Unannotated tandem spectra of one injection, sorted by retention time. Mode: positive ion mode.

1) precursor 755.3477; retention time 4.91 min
BEGIN PEAKS
124.120;54.9
129.071;51.0
135.043;49.0
153.072;78.4
173.102;64.7
175.117;47.0
177.096;47.0
179.078;45.1
216.115;51.0
220.136;53.0
233.087;51.0
253.152;68.6
275.058;49.0
281.176;45.1
301.188;54.9
303.147;47.0
315.244;45.1
318.664;45.1
323.116;45.1
351.225;45.1
355.210;47.0
418.656;58.8
515.233;45.1
541.129;45.1
587.750;60.8
614.310;49.0
695.291;100.0
753.460;54.9
END PEAKS

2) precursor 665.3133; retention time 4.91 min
BEGIN PEAKS
107.043;57.5
173.144;57.5
189.023;60.0
197.104;60.0
209.135;57.5
211.123;57.5
229.130;70.0
230.127;57.5
235.143;60.0
249.148;72.5
287.088;60.0
321.204;90.1
337.107;92.5
337.246;60.0
338.106;65.0
347.180;65.0
351.212;60.0
356.174;62.5
365.136;100.0
366.143;60.0
371.207;82.5
372.036;85.0
399.081;75.0
427.276;70.0
445.774;65.0
546.201;70.0
645.558;72.5
649.302;77.5
END PEAKS

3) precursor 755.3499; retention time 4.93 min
BEGIN PEAKS
105.068;67.8
107.052;49.2
117.069;100.0
131.086;57.6
143.084;67.8
147.080;42.4
150.058;40.7
167.071;39.0
170.104;45.8
180.093;39.0
185.137;40.7
207.121;40.7
211.155;45.8
223.093;40.7
253.158;54.2
272.173;39.0
314.186;47.5
337.110;67.8
405.910;40.7
434.511;47.5
436.038;44.1
464.026;42.4
475.207;42.4
530.662;40.7
557.327;45.8
582.171;44.1
632.701;40.7
745.125;44.1
END PEAKS

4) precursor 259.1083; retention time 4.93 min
BEGIN PEAKS
95.087;47.9
99.076;43.8
105.037;39.6
119.019;45.8
123.083;39.6
127.077;45.8
141.090;100.0
185.126;43.8
196.933;39.6
217.064;41.7
219.140;39.6
227.166;47.9
228.096;54.2
229.112;56.2
241.111;43.8
249.070;45.8
END PEAKS

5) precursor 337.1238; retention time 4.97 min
BEGIN PEAKS
123.044;18.5
128.056;24.1
133.099;38.0
139.070;18.5
143.107;19.5
151.037;18.5
151.110;19.5
155.088;25.0
171.099;19.5
173.102;21.3
176.079;19.5
178.996;18.5
193.121;18.5
195.071;19.5
195.132;20.4
200.032;23.2
228.135;20.4
237.148;22.2
239.084;24.1
255.103;23.2
259.168;20.4
277.225;19.5
279.853;22.2
280.169;19.5
308.076;20.4
313.098;20.4
315.177;19.5
335.216;100.0
END PEAKS

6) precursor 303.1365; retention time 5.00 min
BEGIN PEAKS
105.038;28.4
105.071;23.9
107.091;22.7
111.086;28.4
113.061;23.9
115.057;34.1
125.094;23.9
133.103;22.7
135.122;31.8
143.035;28.4
156.110;26.1
168.108;25.0
169.089;26.1
171.104;26.1
183.100;25.0
183.159;26.1
187.109;27.3
203.185;23.9
249.189;27.3
265.117;25.0
267.198;35.2
273.142;26.1
283.079;25.0
283.243;29.5
284.171;25.0
285.187;28.4
285.266;26.1
287.202;100.0
END PEAKS

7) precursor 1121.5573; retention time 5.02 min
BEGIN PEAKS
155.074;87.9
158.064;81.8
181.111;69.7
183.107;87.9
184.075;63.6
185.145;84.9
204.107;75.8
221.120;66.7
241.092;75.8
252.146;63.6
262.131;69.7
267.168;75.8
279.155;63.6
292.123;72.7
387.136;66.7
403.910;84.9
408.153;72.7
455.176;94.0
477.225;84.9
523.313;69.7
557.744;66.7
659.122;87.9
761.359;66.7
832.672;69.7
982.502;66.7
1055.289;69.7
1116.535;100.0
1118.560;100.0
END PEAKS

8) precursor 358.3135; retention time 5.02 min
BEGIN PEAKS
101.061;5.6
105.034;42.1
106.036;5.1
113.059;6.8
113.097;6.2
135.011;5.9
151.122;5.9
157.083;5.6
163.075;100.0
164.074;5.4
188.065;8.5
199.158;6.2
212.939;6.5
214.118;6.5
223.141;5.9
229.027;6.2
256.117;5.6
262.988;5.4
270.192;5.6
279.195;5.9
299.209;10.7
312.198;5.4
313.193;6.5
315.202;5.6
321.221;6.5
323.187;6.2
350.705;8.2
END PEAKS

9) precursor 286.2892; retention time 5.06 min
BEGIN PEAKS
93.069;7.6
98.106;8.3
105.032;13.9
108.048;11.5
110.105;9.0
111.084;7.6
113.061;8.0
139.108;14.6
139.152;10.4
141.085;9.7
149.132;10.8
153.131;8.3
167.102;8.3
174.991;9.0
177.168;10.1
207.213;8.3
235.215;13.2
238.254;17.7
239.259;10.8
242.078;8.7
243.224;8.7
250.252;12.5
251.193;9.4
263.156;8.7
267.197;8.3
268.263;100.0
269.265;27.8
270.209;10.4
END PEAKS

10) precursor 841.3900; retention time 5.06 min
BEGIN PEAKS
93.077;68.4
95.087;65.8
117.068;63.2
129.082;71.1
149.134;65.8
157.108;79.0
165.069;92.1
196.110;65.8
206.106;65.8
221.133;68.4
223.094;63.2
227.127;63.2
229.106;79.0
249.048;71.1
252.184;63.2
279.175;100.0
320.188;79.0
332.026;71.1
343.036;84.2
481.219;68.4
568.175;79.0
624.608;71.1
628.411;68.4
665.616;65.8
691.743;65.8
700.332;81.6
701.334;81.6
837.443;65.8
END PEAKS

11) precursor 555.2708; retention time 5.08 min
BEGIN PEAKS
91.053;82.2
104.980;50.0
105.033;71.4
107.047;37.5
117.070;82.2
124.078;39.3
131.083;69.6
143.109;60.7
173.135;75.0
175.051;37.5
186.041;39.3
241.108;44.6
265.173;48.2
317.105;57.1
337.104;96.5
338.110;100.0
345.231;44.6
348.237;41.1
359.997;42.9
383.203;39.3
401.149;39.3
439.266;39.3
491.301;42.9
521.270;41.1
522.272;44.6
545.783;51.8
548.276;39.3
553.335;42.9
END PEAKS

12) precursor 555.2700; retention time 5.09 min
BEGIN PEAKS
105.066;16.4
107.097;16.4
129.069;18.6
131.083;27.9
135.043;17.9
135.115;17.9
142.078;17.1
144.095;17.1
148.128;18.6
173.132;28.6
177.056;17.1
199.040;17.1
213.061;26.4
237.111;16.4
239.082;17.1
329.148;17.1
337.105;100.0
338.099;28.6
369.689;17.1
371.204;16.4
386.045;17.9
387.132;17.9
419.124;18.6
438.199;17.9
475.247;26.4
493.259;16.4
495.220;17.1
527.356;17.1
END PEAKS

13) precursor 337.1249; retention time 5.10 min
BEGIN PEAKS
107.085;27.1
114.135;29.2
121.102;20.8
126.115;25.0
143.109;25.0
149.061;28.1
149.098;20.8
155.148;22.9
181.125;19.8
192.246;22.9
210.093;22.9
213.104;20.8
219.008;20.8
219.205;19.8
220.148;22.9
221.152;21.9
229.157;27.1
261.035;20.8
275.207;24.0
277.179;22.9
279.135;26.0
313.101;31.3
313.203;25.0
319.200;19.8
321.221;22.9
335.216;100.0
335.277;22.9
END PEAKS

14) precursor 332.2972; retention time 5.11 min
BEGIN PEAKS
95.087;5.3
104.074;5.5
104.892;6.8
105.033;45.4
106.036;10.0
123.083;6.5
123.112;5.3
124.116;6.0
125.023;5.0
126.066;5.0
133.096;6.3
135.080;5.3
135.120;5.0
149.060;100.0
150.062;13.0
175.151;5.8
192.009;5.0
193.082;5.3
221.978;5.0
235.052;5.0
255.179;5.3
277.206;5.0
279.225;11.0
281.232;6.0
287.155;6.3
296.222;5.0
311.183;5.8
313.263;6.0
END PEAKS

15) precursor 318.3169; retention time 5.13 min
BEGIN PEAKS
97.108;10.2
99.078;7.8
103.011;8.2
111.991;8.2
131.087;11.4
139.073;8.6
140.090;9.4
149.057;16.5
150.061;17.3
153.091;9.0
153.155;9.0
156.075;10.6
165.123;7.8
168.113;7.8
177.088;8.2
179.139;9.4
209.204;8.2
212.211;7.8
252.180;9.8
254.278;8.2
263.246;9.4
267.210;12.5
282.275;29.0
283.290;9.4
291.131;9.4
300.292;61.6
302.284;9.4
316.320;100.0
END PEAKS

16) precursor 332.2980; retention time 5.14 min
BEGIN PEAKS
95.085;5.1
105.034;38.9
106.042;5.5
122.027;4.7
123.077;4.9
129.023;4.9
139.117;5.7
145.102;4.9
149.060;100.0
149.132;8.9
150.065;7.4
150.139;4.7
151.099;4.9
161.128;4.9
191.183;4.7
193.035;4.9
193.090;5.7
203.103;5.3
249.042;4.9
251.086;5.7
251.114;4.7
261.226;4.7
270.265;4.7
279.233;10.6
294.217;4.9
295.229;6.8
326.678;6.1
330.299;5.3
END PEAKS

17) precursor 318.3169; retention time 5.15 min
BEGIN PEAKS
105.031;11.0
106.036;13.7
106.088;11.0
120.115;10.4
127.079;12.1
150.064;12.1
157.098;15.4
161.093;10.4
164.070;11.0
181.165;13.2
197.132;10.4
227.127;12.1
235.128;10.4
236.083;13.7
239.059;13.2
247.107;11.5
252.269;11.5
253.182;11.0
261.134;12.1
282.124;12.6
282.282;37.9
283.287;9.3
284.278;15.9
298.303;10.4
300.287;40.1
301.290;25.8
305.676;11.0
316.321;100.0
END PEAKS

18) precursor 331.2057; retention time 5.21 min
BEGIN PEAKS
91.055;4.9
105.034;23.1
105.067;11.5
113.031;4.7
113.069;5.8
114.980;5.1
119.086;5.3
123.088;5.3
139.111;6.9
141.087;4.7
147.114;5.5
149.059;100.0
150.063;4.7
151.110;4.4
153.096;4.4
157.090;5.8
167.071;4.9
175.091;4.7
195.135;4.9
239.162;4.4
248.205;4.4
249.142;5.8
262.221;5.1
265.221;4.7
268.274;4.9
277.218;8.6
279.236;8.9
280.233;4.9
END PEAKS

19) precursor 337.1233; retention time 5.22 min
BEGIN PEAKS
112.999;4.2
123.077;3.7
126.987;3.7
152.124;4.0
167.101;3.7
179.006;3.7
179.176;3.7
191.112;3.7
192.075;4.2
197.020;3.8
199.104;4.9
200.090;4.2
202.115;4.0
207.109;3.8
210.133;3.7
213.046;3.8
221.112;4.4
228.195;4.4
259.169;14.1
273.184;4.0
277.182;4.2
299.107;4.7
305.175;4.0
312.173;4.0
317.104;4.6
321.226;4.4
329.213;4.2
335.218;100.0
END PEAKS

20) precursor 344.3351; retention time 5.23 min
BEGIN PEAKS
91.053;6.4
95.089;9.9
105.033;72.3
106.061;6.1
111.084;6.7
123.070;6.1
136.079;8.0
155.114;5.6
159.065;7.5
163.076;100.0
164.076;16.0
167.140;6.1
199.132;7.2
234.135;8.5
254.922;5.9
271.124;6.7
275.137;6.1
278.283;21.3
290.284;7.2
291.267;9.6
305.145;6.4
307.187;6.4
308.293;87.5
309.298;27.5
319.676;7.7
326.302;24.5
326.660;6.7
342.296;6.1
END PEAKS

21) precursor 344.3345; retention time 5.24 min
BEGIN PEAKS
91.051;3.4
105.032;36.3
106.037;7.9
111.086;3.3
123.070;3.8
123.114;4.5
131.089;3.8
136.074;5.0
137.101;4.3
163.075;100.0
164.080;18.6
179.171;3.5
181.087;3.4
193.124;4.1
225.224;6.7
242.249;5.3
278.282;18.8
279.285;4.2
292.265;4.3
293.244;4.2
305.134;3.4
306.276;9.5
308.294;99.1
309.239;5.3
309.296;12.0
326.301;10.7
327.307;4.5
339.971;3.5
END PEAKS

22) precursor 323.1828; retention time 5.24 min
BEGIN PEAKS
107.054;4.2
114.050;4.4
124.116;5.1
131.050;4.6
133.063;7.1
136.048;6.9
142.078;4.2
147.084;7.5
151.046;4.2
151.076;4.6
157.098;5.3
167.076;4.2
169.062;4.4
176.080;10.6
177.088;7.1
184.137;4.7
185.094;4.6
186.101;4.4
189.130;4.7
207.107;4.7
229.123;7.3
230.133;5.5
259.170;5.7
281.209;4.7
307.184;5.1
321.109;100.0
321.204;36.3
321.267;4.4
END PEAKS

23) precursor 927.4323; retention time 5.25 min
BEGIN PEAKS
85.070;15.6
121.071;15.1
143.088;29.2
171.080;21.4
194.107;15.6
195.114;16.7
229.923;24.0
250.914;20.3
305.192;33.8
306.195;23.4
341.937;15.1
416.210;15.6
459.015;14.6
507.246;18.7
545.936;15.1
565.975;20.3
567.252;35.4
627.286;17.7
628.285;16.7
679.005;18.7
688.302;17.2
747.328;15.1
786.366;15.6
790.996;32.3
792.998;15.6
922.014;15.6
923.013;100.0
924.014;45.3
END PEAKS

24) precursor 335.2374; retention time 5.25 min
BEGIN PEAKS
106.037;32.9
136.086;54.3
149.057;75.7
150.062;100.0
158.116;34.3
161.007;30.0
167.071;32.9
172.793;27.1
177.093;27.1
181.103;31.4
185.134;27.1
205.137;27.1
211.097;27.1
229.238;42.9
238.804;27.1
240.102;27.1
261.227;27.1
280.228;22.9
293.213;34.3
297.160;30.0
315.293;30.0
333.197;27.1
END PEAKS

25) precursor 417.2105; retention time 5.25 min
BEGIN PEAKS
105.065;8.6
107.086;14.8
119.085;100.0
120.090;33.8
133.063;7.6
135.079;12.1
136.094;7.2
147.065;9.7
151.086;6.9
177.048;7.2
177.093;10.0
193.124;6.9
211.061;12.4
213.026;7.6
225.111;6.9
251.139;7.2
260.171;7.6
301.187;7.9
305.113;6.9
307.061;6.9
318.192;8.3
331.016;7.6
351.182;9.0
361.148;10.7
383.246;11.4
383.689;7.6
414.196;8.3
415.209;9.7
END PEAKS

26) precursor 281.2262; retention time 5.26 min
BEGIN PEAKS
91.059;20.0
101.063;23.5
109.100;21.7
135.082;20.0
137.099;32.2
138.106;23.5
139.120;23.5
145.018;20.9
147.118;20.9
149.095;33.1
151.111;48.7
153.082;22.6
163.112;32.2
182.054;20.0
188.122;21.7
191.095;27.8
207.136;23.5
217.143;22.6
219.081;26.1
226.112;22.6
229.140;20.0
237.129;22.6
245.183;20.9
252.272;33.1
263.167;20.0
263.201;100.0
264.194;20.0
279.168;33.9
END PEAKS

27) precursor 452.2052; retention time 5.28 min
BEGIN PEAKS
109.104;12.1
111.045;17.4
145.015;20.3
155.069;59.9
181.063;12.1
199.097;16.9
205.063;14.5
243.159;12.6
251.081;100.0
252.083;16.4
255.045;27.6
263.127;12.6
273.065;87.9
282.123;12.1
291.076;23.2
299.081;17.9
337.128;14.0
349.132;12.6
357.128;14.0
361.118;32.9
362.130;19.3
365.121;18.8
374.679;13.0
432.230;12.6
435.191;13.0
442.191;15.0
442.721;14.5
444.196;14.5
END PEAKS

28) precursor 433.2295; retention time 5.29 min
BEGIN PEAKS
100.054;21.0
111.042;16.3
111.078;11.1
125.057;10.7
127.077;12.7
155.069;88.9
156.077;23.4
173.081;100.0
174.082;18.2
208.101;75.8
217.108;36.9
218.110;11.1
243.150;11.9
261.132;22.6
294.133;10.7
316.154;70.2
316.658;23.8
323.164;15.5
335.196;12.7
347.658;19.0
365.150;16.7
371.169;11.1
389.185;37.7
401.216;10.7
402.188;13.9
414.305;11.5
424.200;60.3
424.704;25.4
END PEAKS

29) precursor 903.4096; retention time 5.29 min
BEGIN PEAKS
91.057;52.2
123.077;47.8
131.080;47.8
159.095;52.2
187.111;50.0
190.077;100.0
201.127;50.0
245.119;89.1
247.160;52.2
251.101;52.2
309.141;56.5
314.182;50.0
349.198;71.7
353.200;54.3
362.025;50.0
370.363;50.0
419.250;50.0
430.883;52.2
450.273;54.3
452.668;50.0
465.285;50.0
469.184;52.2
481.046;63.0
587.349;54.3
605.309;52.2
607.694;65.2
725.341;58.7
859.495;52.2
END PEAKS

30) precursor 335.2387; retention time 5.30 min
BEGIN PEAKS
96.961;22.6
99.080;28.0
106.034;38.7
125.095;26.9
128.038;25.8
144.057;24.7
149.059;100.0
150.066;17.2
165.097;30.1
195.071;20.4
197.020;23.7
205.077;20.4
221.152;20.4
235.158;20.4
243.162;24.7
260.242;23.7
277.214;17.2
286.125;21.5
289.140;22.6
291.202;25.8
299.189;26.9
303.733;29.0
315.124;20.4
317.281;23.7
318.211;24.7
333.195;22.6
333.237;21.5
END PEAKS

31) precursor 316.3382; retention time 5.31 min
BEGIN PEAKS
105.034;28.2
106.085;12.4
107.037;7.6
111.076;5.9
127.113;5.9
129.053;6.2
145.092;5.4
149.059;100.0
150.062;11.3
153.013;6.8
155.103;5.6
156.108;6.2
195.140;6.5
215.088;5.9
223.114;7.6
226.031;5.9
239.145;6.5
243.181;6.8
257.069;5.9
261.227;8.2
271.095;5.6
279.233;11.3
296.109;7.3
297.253;6.5
298.311;4.5
300.084;6.2
301.217;24.2
END PEAKS

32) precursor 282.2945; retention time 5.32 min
BEGIN PEAKS
121.064;46.3
134.105;48.8
138.136;46.3
148.090;61.0
157.113;56.1
168.144;63.4
193.008;53.7
193.035;46.3
198.855;56.1
199.149;73.2
203.151;63.4
216.043;46.3
221.184;61.0
221.223;51.2
234.071;48.8
237.148;53.7
243.227;100.0
252.266;80.5
253.273;48.8
263.156;58.6
264.272;92.7
265.151;39.0
280.136;46.3
END PEAKS

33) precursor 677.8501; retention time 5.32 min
BEGIN PEAKS
95.050;3.5
107.087;3.1
111.046;3.0
217.103;3.8
241.163;3.4
261.112;3.0
335.221;3.0
337.104;36.3
337.191;3.4
338.110;9.7
343.150;4.2
361.123;3.4
365.136;100.0
365.216;4.1
366.139;12.5
367.149;4.9
367.200;4.4
379.212;3.0
391.680;3.5
415.241;3.7
444.687;3.2
560.749;3.7
561.247;3.1
670.241;3.1
674.373;4.6
675.369;3.6
675.461;4.3
675.524;3.7
END PEAKS

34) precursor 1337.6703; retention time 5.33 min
BEGIN PEAKS
99.076;65.5
147.080;65.5
227.139;72.4
261.128;69.0
265.153;65.5
274.119;65.5
275.183;79.3
301.322;65.5
314.186;86.2
358.207;79.3
439.220;65.5
473.306;75.9
495.089;69.0
496.533;93.1
531.377;65.5
547.350;79.3
558.646;72.4
560.255;89.7
697.339;65.5
700.225;75.9
769.402;72.4
880.196;69.0
887.420;72.4
989.238;72.4
1006.385;69.0
1047.530;79.3
1180.422;75.9
1334.649;100.0
END PEAKS

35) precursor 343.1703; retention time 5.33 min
BEGIN PEAKS
95.084;5.7
104.067;5.1
105.035;27.1
105.067;5.4
106.035;5.1
109.102;7.0
133.102;7.0
134.012;5.7
137.096;5.1
144.076;5.4
145.066;6.0
146.093;5.4
149.093;6.0
151.110;5.7
155.107;6.5
156.088;5.1
163.075;100.0
164.077;16.3
171.097;5.7
189.110;5.4
237.117;6.0
255.090;5.4
307.189;8.4
325.205;10.8
325.267;7.0
329.238;8.1
341.142;6.0
341.212;10.0
END PEAKS

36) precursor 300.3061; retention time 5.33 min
BEGIN PEAKS
94.066;1.6
105.033;3.3
109.102;2.8
127.115;2.0
155.014;1.8
182.095;1.7
207.207;2.0
211.202;2.5
225.183;1.6
239.231;1.6
241.228;1.8
245.110;2.1
245.233;2.8
252.269;10.2
253.274;3.3
261.041;1.7
263.203;2.3
264.268;8.4
265.264;2.3
267.155;1.7
277.073;1.8
281.216;4.5
281.244;2.5
281.312;1.8
282.278;100.0
283.283;21.1
284.285;5.7
293.153;1.7
END PEAKS

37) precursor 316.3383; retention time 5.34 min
BEGIN PEAKS
79.933;3.8
97.100;6.6
105.033;38.7
106.035;11.0
106.089;4.3
111.042;3.6
123.116;3.8
127.149;4.3
149.060;100.0
150.064;20.8
151.067;3.6
165.161;4.4
178.026;3.6
179.142;6.2
183.138;5.9
205.145;4.6
209.089;4.4
235.119;4.1
245.229;6.7
246.235;4.8
263.240;4.6
269.213;3.9
276.200;3.8
279.230;4.9
282.255;4.1
301.218;4.3
314.304;3.8
314.711;3.9
END PEAKS

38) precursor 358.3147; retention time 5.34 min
BEGIN PEAKS
99.048;4.5
100.977;4.3
104.070;14.2
105.034;25.0
106.034;3.9
111.079;4.7
122.082;5.3
123.117;4.1
143.068;3.9
163.076;100.0
164.082;9.6
171.088;3.9
171.109;4.1
189.119;4.3
191.147;4.9
210.067;4.5
229.085;4.3
263.233;4.5
295.225;4.7
307.187;4.5
312.054;4.1
322.173;4.5
325.201;7.7
326.199;5.7
340.285;7.5
342.951;4.3
343.218;4.9
355.225;4.1
END PEAKS

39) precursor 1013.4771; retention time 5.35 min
BEGIN PEAKS
109.064;53.3
129.068;57.8
131.084;91.1
131.944;53.3
149.059;100.0
149.100;62.2
171.117;51.1
181.106;68.9
183.114;71.1
199.106;53.3
207.131;55.5
232.122;95.6
245.138;62.2
247.157;51.1
249.124;55.5
253.160;55.5
367.208;55.5
380.250;62.2
414.196;57.8
451.226;53.3
549.310;55.5
563.379;51.1
594.281;62.2
713.309;88.9
719.172;53.3
724.337;68.9
835.359;62.2
894.391;53.3
END PEAKS

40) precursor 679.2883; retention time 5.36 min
BEGIN PEAKS
105.033;9.4
106.036;8.4
111.053;4.8
121.064;5.5
149.062;12.7
155.110;4.6
185.034;5.0
193.065;4.8
218.840;4.8
232.074;5.5
249.111;4.8
334.094;4.6
337.106;50.8
338.111;13.4
339.112;7.2
346.328;4.6
362.327;8.8
363.177;5.7
365.136;100.0
365.227;6.6
366.138;25.3
452.537;5.5
496.200;5.1
499.034;4.8
521.214;5.0
522.732;4.8
524.766;5.3
641.421;5.1
END PEAKS

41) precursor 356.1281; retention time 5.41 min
BEGIN PEAKS
105.033;16.4
119.047;1.8
149.060;100.0
155.107;1.9
163.076;3.1
169.029;2.0
178.999;1.9
198.012;1.8
201.146;5.1
202.149;1.9
213.148;1.8
229.063;2.3
239.167;2.1
267.052;2.7
275.196;2.3
285.071;2.3
293.216;2.0
294.216;2.0
308.142;2.0
311.081;2.8
321.270;2.5
335.196;2.1
337.202;1.9
337.227;3.0
339.251;2.9
340.254;3.3
348.177;1.9
354.085;4.1
END PEAKS

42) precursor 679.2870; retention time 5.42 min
BEGIN PEAKS
105.037;4.8
109.065;2.3
199.103;2.7
209.160;2.5
261.179;2.3
267.089;2.4
298.024;2.5
304.697;2.4
326.161;2.5
337.105;49.1
338.107;8.6
365.135;100.0
365.187;5.2
366.005;2.6
366.139;19.3
367.147;3.5
367.245;3.0
387.065;2.5
416.100;2.6
436.694;2.4
439.270;2.4
471.266;2.6
481.731;2.9
511.257;2.8
643.498;2.4
677.321;2.4
677.385;2.4
679.286;3.8
END PEAKS

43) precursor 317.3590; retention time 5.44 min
BEGIN PEAKS
105.033;34.2
105.061;1.3
106.037;3.8
109.061;1.4
111.126;1.5
121.099;1.4
122.880;1.5
137.131;1.9
139.148;1.5
147.117;2.0
148.918;1.7
149.060;100.0
150.065;17.5
151.066;2.4
155.140;1.3
166.121;1.7
198.160;1.6
209.152;1.4
240.204;1.5
245.228;2.0
263.241;2.8
265.250;1.5
269.124;1.3
279.233;1.5
280.256;1.4
281.247;3.0
285.143;1.6
301.205;1.8
END PEAKS

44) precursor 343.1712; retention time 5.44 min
BEGIN PEAKS
97.994;4.1
105.034;40.6
106.038;11.3
121.067;4.3
127.115;3.9
142.005;3.7
162.829;4.3
163.075;100.0
164.079;12.2
165.084;3.9
167.088;3.9
171.135;3.5
175.098;4.1
179.107;3.9
197.109;3.5
203.128;3.7
214.022;3.9
217.143;4.6
241.234;5.0
245.132;3.9
267.012;3.7
291.194;3.7
301.163;5.5
309.207;5.7
323.166;4.3
327.034;4.4
340.250;4.1
341.269;6.0
END PEAKS

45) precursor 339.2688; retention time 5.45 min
BEGIN PEAKS
91.055;1.1
156.025;1.0
159.967;1.0
163.080;1.3
183.983;1.0
197.204;1.0
201.163;1.0
206.189;1.3
221.114;1.1
228.071;1.1
235.119;1.0
239.127;1.0
253.116;1.6
255.100;1.0
263.133;1.0
267.135;1.0
275.108;1.3
276.167;1.0
285.197;1.0
293.184;1.2
320.190;1.4
322.662;1.2
327.743;1.1
336.965;1.1
337.028;1.0
337.105;100.0
337.200;1.3
337.235;3.0
END PEAKS

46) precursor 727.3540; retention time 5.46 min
BEGIN PEAKS
105.071;74.7
107.084;31.3
111.081;32.5
115.055;45.8
126.097;32.5
145.103;55.4
145.131;41.0
155.083;63.8
168.103;32.5
169.105;50.6
171.118;42.2
183.109;48.2
187.035;34.9
225.163;45.8
226.165;100.0
227.070;38.6
342.263;39.7
367.189;39.7
394.190;33.7
411.245;67.4
415.302;39.7
427.205;32.5
477.576;33.7
547.239;37.3
547.289;36.1
724.450;43.4
725.346;32.5
725.421;32.5
END PEAKS

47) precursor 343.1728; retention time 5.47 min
BEGIN PEAKS
97.098;6.4
105.034;37.5
106.037;14.9
122.110;5.5
125.098;5.3
131.050;4.8
131.091;4.6
134.040;5.1
137.098;4.8
163.075;100.0
164.081;12.6
171.966;4.8
175.151;4.8
191.106;4.6
211.132;4.6
217.149;4.8
233.068;4.8
265.082;5.3
277.162;5.5
279.209;5.3
285.026;5.3
289.180;5.3
293.207;4.8
295.230;4.8
297.126;5.3
301.916;4.8
319.104;5.5
341.112;5.1
END PEAKS

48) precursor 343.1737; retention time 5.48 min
BEGIN PEAKS
93.070;2.4
105.034;34.5
105.057;2.6
106.035;4.6
113.096;2.7
119.090;2.4
133.043;2.4
133.104;2.8
142.093;2.9
155.148;2.6
163.076;100.0
164.078;11.5
167.142;3.1
179.102;2.4
180.061;3.0
181.125;4.7
209.192;2.4
224.107;2.7
225.022;2.7
261.226;2.7
271.154;3.0
277.212;2.5
278.198;2.6
285.027;3.3
291.201;3.0
297.685;2.5
327.221;2.5
341.200;2.6
END PEAKS

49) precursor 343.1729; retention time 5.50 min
BEGIN PEAKS
77.924;3.2
98.136;3.2
105.033;36.4
105.114;4.0
106.037;11.9
107.080;3.2
109.100;2.9
139.148;3.2
139.996;3.3
141.018;2.9
141.094;3.1
159.008;2.9
163.075;100.0
164.078;25.9
165.079;3.6
168.038;2.9
186.041;3.1
186.144;2.9
219.231;3.3
220.216;2.9
225.096;3.1
238.036;3.7
258.030;3.7
294.066;3.2
296.092;3.2
303.192;3.1
305.108;3.2
324.253;3.2
END PEAKS

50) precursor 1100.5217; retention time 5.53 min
BEGIN PEAKS
129.068;35.3
131.049;36.8
131.082;54.4
145.095;36.8
167.086;35.3
169.105;38.2
171.118;58.8
195.117;61.7
207.115;48.5
209.123;39.7
231.120;39.7
239.160;36.8
248.145;41.2
270.149;36.8
477.262;45.6
597.862;38.2
679.311;100.0
739.326;73.5
799.337;89.7
799.351;45.6
800.339;67.7
859.369;69.1
860.362;79.4
919.388;55.9
920.394;39.7
1039.426;57.3
1097.425;42.6
1098.439;57.3
END PEAKS

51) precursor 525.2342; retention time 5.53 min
BEGIN PEAKS
105.071;56.1
106.048;48.8
155.110;58.5
173.133;65.9
183.132;53.7
187.122;53.7
189.094;65.9
198.182;51.2
209.114;65.9
217.158;51.2
224.131;63.4
237.113;58.5
237.150;56.1
238.088;63.4
252.973;51.2
303.223;56.1
309.208;51.2
321.249;51.2
323.187;53.7
330.249;51.2
338.097;51.2
382.654;53.7
436.689;53.7
488.317;51.2
507.250;51.2
507.371;100.0
522.072;51.2
523.323;80.5
END PEAKS

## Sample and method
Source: Homo sapiens
Instrument: maXis
Material: skin swab
Project: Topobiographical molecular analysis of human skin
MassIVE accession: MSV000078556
